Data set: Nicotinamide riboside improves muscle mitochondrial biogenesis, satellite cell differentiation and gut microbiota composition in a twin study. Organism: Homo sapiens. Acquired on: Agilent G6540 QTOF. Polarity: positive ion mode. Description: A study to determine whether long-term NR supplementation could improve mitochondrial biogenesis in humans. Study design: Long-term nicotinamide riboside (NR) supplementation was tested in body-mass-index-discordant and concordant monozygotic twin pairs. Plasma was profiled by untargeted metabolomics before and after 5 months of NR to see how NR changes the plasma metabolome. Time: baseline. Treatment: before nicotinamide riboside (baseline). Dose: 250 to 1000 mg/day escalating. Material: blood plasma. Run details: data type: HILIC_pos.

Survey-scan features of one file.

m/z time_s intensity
226.158 543 5.1e2
527.434 543 3.9e2
157.169 543 3.9e2
114.091 543 3.8e2
275.932 543 6.7e2
570.462 543 4.9e2
393.291 543 3.9e2
143.118 544 6.2e2
614.483 544 5.4e2
243.206 544 4.1e2
239.150 544 4.0e2
243.287 544 5.0e2
235.090 544 4.4e2
124.039 545 5.8e2
212.143 545 5.5e2
237.231 546 5.0e2
336.324 546 6.9e2
193.974 546 5.9e2
112.039 546 5.9e2
384.347 547 1.2e3
199.130 547 7.1e2
424.364 547 5.8e2
276.196 548 1.1e3
664.455 548 9.0e2
165.112 548 6.3e2
235.093 549 6.6e2
239.079 549 5.2e2
142.098 550 7.5e2
157.170 551 4.9e2
584.472 551 3.8e2
151.035 552 4.1e2
340.352 552 4.1e2
408.370 552 6.1e2
211.088 552 5.0e2
242.221 552 4.7e2
273.254 552 4.1e2
129.102 553 4.8e2
125.071 553 4.1e2
225.131 554 6.9e2
111.054 554 6.2e2
312.362 554 5.7e2
468.385 554 5.2e2
166.123 554 4.0e2
284.295 555 5.7e2
395.166 555 4.5e2
136.931 555 4.8e2
364.341 555 4.5e2
172.956 556 4.2e2
279.160 557 5.8e2
193.973 557 4.0e2
227.175 557 7.3e2
469.393 557 3.9e2
395.353 558 4.5e2
272.233 558 4.4e2
437.347 559 7.2e2
468.390 560 6.8e2
675.674 560 5.2e2
325.201 560 4.0e2
209.136 561 4.1e2
112.039 562 5.4e2
90.934 562 4.5e2
152.947 562 3.9e2
212.144 563 4.7e2
146.081 563 4.4e2
157.170 563 4.2e2
193.929 563 4.1e2
203.064 564 4.6e2
413.268 564 4.1e2
237.232 565 6.7e2
675.680 566 4.1e2
496.418 567 7.0e2
424.365 567 6.2e2
136.931 567 5.0e2
312.362 567 4.1e2
325.204 568 4.2e2
139.049 568 4.1e2
413.262 568 4.0e2
428.337 569 7.2e2
512.415 569 5.1e2
193.973 569 5.9e2
226.181 569 5.4e2
145.986 571 5.2e2
709.514 571 3.8e2
193.929 572 5.7e2
195.186 572 4.4e2
537.538 572 4.3e2
276.197 573 7.1e2
235.094 573 6.3e2
112.039 573 6.1e2
340.351 573 5.6e2
369.382 573 4.3e2
325.197 573 4.3e2
556.440 574 6.3e2
165.111 575 7.0e2
437.344 576 8.0e2
483.413 576 3.8e2
393.290 576 5.0e2
212.146 576 4.0e2
149.023 577 1.1e3
239.149 577 1.0e3
